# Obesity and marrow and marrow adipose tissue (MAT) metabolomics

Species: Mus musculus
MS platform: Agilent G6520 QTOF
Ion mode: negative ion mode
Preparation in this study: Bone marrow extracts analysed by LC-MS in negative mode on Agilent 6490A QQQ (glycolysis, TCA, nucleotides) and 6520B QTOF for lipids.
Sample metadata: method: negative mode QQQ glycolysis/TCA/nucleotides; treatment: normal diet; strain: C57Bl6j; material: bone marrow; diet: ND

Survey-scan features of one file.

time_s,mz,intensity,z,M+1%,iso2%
178,265.216,8.7e3,1,30,-
178,371.264,6.2e3,-,-,-
178,287.225,5.8e3,-,-,-
179,531.277,3.4e4,1,31,-
180,253.220,2.7e6,1,18,-
180,507.277,6.9e4,1,28,-
180,347.261,5.3e4,1,24,-
180,379.208,3.2e4,1,26,-
180,483.277,2.5e4,1,29,-
180,275.204,1.3e4,1,22,-
180,383.233,1.1e4,-,-,-
180,349.274,8.8e3,1,24,-
180,529.264,6.1e3,-,-,-
181,343.231,4.6e5,1,23,-
181,241.220,1.8e5,1,16,-
181,345.246,1.7e5,1,23,-
181,251.204,4.9e4,1,20,-
181,381.222,2.8e4,1,25,-
181,207.140,5.6e3,-,-,-
182,385.204,3.2e4,1,21,-
182,239.204,1.8e4,1,16,-
182,341.215,1.8e4,1,27,-
183,227.204,6.8e5,1,15,2
183,323.261,3.3e4,1,25,15
183,242.081,2.2e4,-,-,-
183,278.058,1.1e4,-,-,-
184,319.231,6.5e5,1,22,-
184,321.245,1.1e5,1,21,-
184,355.208,3.5e4,1,24,-
184,357.213,1.8e4,-,-,-
184,449.154,9.6e3,1,23,-
185,225.188,9.9e4,1,16,-
185,299.261,2.8e4,1,21,-
185,353.197,7.0e3,1,22,-
186,130.089,5.0e5,1,7,1
186,317.215,8.2e4,1,24,-
186,213.188,1.8e4,1,16,-
187,223.172,1.4e4,1,16,-
187,571.273,1.0e4,1,36,-
187,315.202,6.0e3,-,-,-
188,335.226,2.0e4,-,-,-
188,172.994,8.3e3,-,-,-
188,258.066,5.8e3,-,-,-
189,297.246,3.9e4,-,-,-
190,295.231,5.5e5,1,20,-
190,199.172,7.9e4,1,14,1
190,331.208,3.0e4,1,19,-
190,157.038,8.8e3,-,-,-
191,215.035,1.4e4,-,-,-
192,293.211,6.6e4,1,21,-
193,197.156,8.4e3,1,18,-
194,433.336,2.1e4,1,30,-
194,375.221,1.5e4,-,-,-
195,359.226,7.2e4,1,23,-
195,377.235,6.6e3,1,25,-
196,361.240,1.4e4,1,24,-
198,311.226,2.8e4,1,20,11
199,854.503,1.0e4,1,53,-
200,834.535,1.4e5,1,51,-
202,832.519,3.9e4,1,56,-
202,796.546,7.6e3,1,47,31
202,117.076,7.4e3,-,-,-
203,171.140,1.9e4,1,13,-
203,315.254,6.3e3,1,27,-
204,810.535,1.5e5,1,47,-
204,830.503,1.1e4,1,55,-
205,116.073,1.1e5,-,-,-
206,808.517,4.1e4,1,43,-
207,599.325,1.5e5,1,30,7
207,806.504,6.5e4,1,49,-
208,459.172,1.6e4,-,-,-
208,585.344,1.1e4,-,-,-
208,398.100,9.4e3,-,-,-
209,786.535,2.0e5,1,45,-
209,457.174,1.3e5,-,-,-
209,788.548,7.9e4,1,40,12
209,772.546,7.1e3,1,49,58
210,782.503,3.8e4,1,46,-
210,157.125,3.0e4,1,10,-
212,784.517,2.1e4,1,45,-
212,98.008,2.0e4,-,-,-
213,125.019,1.8e5,1,8,-
213,337.237,1.3e4,1,22,-
213,744.523,5.6e3,1,48,-
214,619.294,7.7e4,1,33,17
214,221.084,4.3e4,1,18,-
214,597.309,2.3e4,1,33,-
214,583.330,6.3e3,-,-,-
215,760.518,3.8e4,1,43,16
216,758.504,3.0e4,1,46,-
217,571.294,2.2e4,1,29,9
217,595.294,1.6e4,1,28,-
217,688.263,7.8e3,-,-,-
218,169.009,4.0e4,-,-,-
218,391.216,1.5e4,-,-,-
218,732.487,5.9e3,1,51,-
219,333.210,2.1e4,1,21,-
220,228.083,7.6e4,1,13,6
220,351.221,4.0e4,1,23,-
220,458.176,3.1e4,-,-,-
220,387.198,2.2e4,1,24,48
220,143.109,1.1e4,1,10,-
220,127.016,9.0e3,-,-,-
220,315.198,6.4e3,-,-,-
221,686.263,3.7e4,1,37,-
221,147.047,1.6e4,-,-,-
223,214.067,1.1e4,-,-,-
224,164.073,3.7e5,1,10,1
224,353.234,6.5e3,-,-,-
226,264.060,3.5e4,-,-,-
226,451.095,1.5e4,-,-,-
226,266.058,1.3e4,1,16,8
226,722.241,1.2e4,1,38,54
227,212.005,6.3e3,-,-,-
227,479.157,6.1e3,-,-,-
229,148.045,6.0e4,-,-,-
230,204.986,9.2e3,-,-,-
231,393.231,6.5e3,-,-,-
231,654.257,6.5e3,-,-,-
231,425.167,6.4e3,-,-,-
232,587.096,5.8e3,1,31,-
234,483.121,1.9e5,-,-,-
234,482.124,4.7e4,-,-,-
234,182.015,1.7e4,1,13,8
234,485.133,9.7e3,-,-,-
234,383.246,5.6e3,1,27,-
235,203.085,4.1e4,1,14,-
235,237.094,1.5e4,-,-,-
239,484.124,3.6e4,-,-,-
240,179.058,1.5e4,-,-,-
241,114.057,9.7e4,-,-,-
242,146.084,1.1e4,-,-,-
243,115.074,1.3e4,-,-,-
247,369.231,8.6e3,-,-,-
247,329.236,6.9e3,1,24,-
248,242.178,9.1e3,-,-,-
248,282.087,6.2e3,-,-,-
249,115.068,7.8e3,-,-,-
249,175.045,7.5e3,-,-,-
255,135.032,2.0e5,1,7,1
255,292.075,1.8e4,-,-,-
255,294.073,6.7e3,-,-,-
259,130.053,1.7e4,-,-,-
259,599.342,8.2e3,1,39,14
260,190.056,2.6e4,1,9,6
262,166.019,5.9e4,1,6,5
265,248.975,1.7e4,-,-,-
266,469.104,2.5e4,1,20,-
266,152.004,6.9e3,-,-,-
267,468.109,6.7e3,-,-,-
271,267.076,1.5e5,1,13,2
271,325.033,6.9e3,1,15,34
272,303.052,2.7e4,1,14,36
279,524.302,9.3e3,-,-,-
280,180.068,9.5e4,1,10,2
280,353.100,6.9e3,-,-,-
283,392.092,1.1e4,1,18,-
284,286.980,5.8e3,1,11,22
289,624.070,6.6e3,-,-,-
290,249.024,8.4e4,-,-,-
290,499.055,3.7e4,1,16,21
290,251.021,8.6e3,1,8,-
290,874.100,6.5e3,1,29,40
291,749.085,1.2e4,1,28,36
292,646.052,6.3e3,-,-,-
293,124.009,1.1e6,1,4,5
293,771.067,2.1e4,1,24,34
293,250.026,6.7e3,-,-,-
295,521.037,5.0e4,1,15,22
295,396.022,7.8e3,1,13,19
296,793.049,2.0e4,1,22,33
300,543.019,5.6e4,1,14,20
300,118.052,2.6e4,-,-,-
300,815.032,1.8e4,1,24,34
300,690.015,5.7e3,1,18,26
301,838.401,1.1e4,1,46,13
303,837.013,1.6e4,1,24,38
303,420.000,8.8e3,-,-,-
305,565.001,5.7e4,1,15,21
305,711.998,2.6e4,1,20,26
305,1005.992,8.7e3,1,27,38
306,271.006,2.7e5,1,7,-
306,418.004,5.3e4,1,12,-
306,858.995,1.9e4,1,24,35
308,916.954,6.4e3,-,-,-
309,273.003,2.7e4,1,8,5
312,475.962,2.3e4,-,-,-
312,622.959,1.6e4,1,16,54
314,769.956,1.0e4,1,20,-
317,829.912,5.8e3,1,22,41
318,771.954,6.0e3,-,-,-
321,477.959,1.1e4,-,-,-
321,682.915,8.4e3,-,-,-
323,328.965,2.2e4,-,-,-
325,680.918,9.1e3,-,-,-
325,827.915,6.3e3,-,-,-
332,206.012,1.0e4,-,-,-
333,738.877,6.5e3,1,20,-
335,141.018,2.2e4,-,-,-
335,533.921,1.5e4,-,-,-
